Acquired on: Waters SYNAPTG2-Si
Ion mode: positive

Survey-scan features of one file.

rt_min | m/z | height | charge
8.36 | 453.209 | 1.8e3 | -
8.36 | 281.138 | 1.8e3 | -
8.38 | 389.251 | 6.8e3 | -
8.38 | 550.041 | 6.7e3 | 1
8.38 | 309.169 | 5.7e3 | -
8.38 | 267.160 | 5.3e3 | -
8.38 | 431.227 | 4.4e3 | -
8.38 | 419.173 | 4.4e3 | -
8.38 | 327.178 | 3.8e3 | -
8.38 | 365.196 | 3.7e3 | -
8.38 | 516.994 | 3.7e3 | -
8.38 | 383.204 | 3.5e3 | -
8.38 | 518.991 | 3.5e3 | -
8.38 | 502.978 | 3.4e3 | -
8.38 | 505.261 | 3.4e3 | -
8.38 | 297.134 | 3.1e3 | -
8.38 | 321.171 | 2.9e3 | -
8.38 | 299.148 | 2.8e3 | -
8.38 | 391.209 | 2.8e3 | -
8.38 | 397.219 | 2.7e3 | -
8.38 | 477.055 | 2.7e3 | -
8.38 | 351.178 | 2.7e3 | -
8.38 | 155.105 | 2.6e3 | -
8.38 | 547.287 | 2.5e3 | -
8.38 | 531.281 | 2.2e3 | -
8.38 | 283.159 | 2.2e3 | -
8.38 | 225.111 | 2.1e3 | -
8.38 | 443.234 | 2.1e3 | -
8.38 | 554.035 | 2.1e3 | -
8.38 | 503.250 | 1.9e3 | -
8.38 | 471.221 | 1.8e3 | -
8.38 | 477.245 | 1.8e3 | -
8.38 | 523.285 | 1.7e3 | -
8.38 | 190.127 | 1.7e3 | -
8.38 | 436.251 | 1.6e3 | -
8.38 | 517.268 | 1.5e3 | -
8.38 | 451.227 | 1.5e3 | -
8.38 | 403.231 | 1.5e3 | -
8.38 | 565.291 | 1.4e3 | -
8.40 | 236.167 | 6.2e3 | -
8.40 | 266.174 | 6.0e3 | -
8.40 | 325.164 | 5.2e3 | -
8.40 | 353.189 | 3.4e3 | -
8.40 | 401.219 | 3.2e3 | -
8.40 | 491.262 | 3.2e3 | -
8.40 | 441.214 | 3.2e3 | -
8.40 | 315.183 | 3.1e3 | -
8.40 | 399.199 | 2.9e3 | -
8.40 | 381.188 | 2.9e3 | -
8.40 | 473.237 | 2.8e3 | -
8.40 | 457.243 | 2.7e3 | -
8.40 | 411.234 | 2.6e3 | -
8.40 | 117.069 | 2.5e3 | -
8.40 | 413.215 | 2.3e3 | -
8.40 | 547.271 | 2.3e3 | -
8.40 | 485.271 | 2.2e3 | -
8.40 | 419.239 | 2.2e3 | -
8.40 | 435.238 | 2.1e3 | -
8.40 | 415.191 | 2.1e3 | -
8.40 | 371.212 | 1.9e3 | -
8.40 | 509.270 | 1.9e3 | -
8.40 | 193.085 | 1.6e3 | -
8.40 | 450.260 | 1.6e3 | -
8.42 | 449.151 | 7.6e3 | -
8.42 | 323.184 | 7.3e3 | -
8.42 | 378.260 | 5.7e3 | -
8.42 | 223.097 | 5.4e3 | -
8.42 | 409.226 | 4.3e3 | -
8.42 | 183.137 | 4.0e3 | -
8.42 | 227.126 | 3.5e3 | -
8.42 | 241.143 | 3.1e3 | -
8.42 | 393.226 | 2.9e3 | -
8.42 | 297.169 | 2.9e3 | -
8.42 | 373.187 | 2.9e3 | -
8.42 | 357.191 | 2.8e3 | -
8.42 | 427.225 | 2.3e3 | -
8.42 | 291.160 | 2.2e3 | -
8.42 | 475.250 | 2.0e3 | -
8.42 | 233.116 | 1.9e3 | -
8.42 | 563.298 | 1.7e3 | -
8.42 | 197.117 | 1.6e3 | -
8.43 | 571.996 | 6.4e3 | -
8.43 | 159.117 | 5.6e3 | -
8.43 | 192.141 | 4.8e3 | -
8.43 | 569.998 | 3.9e3 | -
8.43 | 573.993 | 3.3e3 | -
8.43 | 182.154 | 2.5e3 | -
8.43 | 271.158 | 2.4e3 | -
8.43 | 373.217 | 2.3e3 | -
8.43 | 159.079 | 1.5e3 | -
8.45 | 432.240 | 1.2e4 | 1
8.45 | 277.142 | 1.1e4 | -
8.45 | 149.023 | 1.1e4 | -
8.45 | 382.156 | 9.5e3 | 1
8.45 | 256.163 | 6.2e3 | -
8.45 | 387.586 | 5.4e3 | -
8.45 | 121.065 | 5.4e3 | -
8.45 | 119.048 | 5.2e3 | -
8.45 | 387.463 | 4.6e3 | -
8.45 | 213.066 | 4.4e3 | -
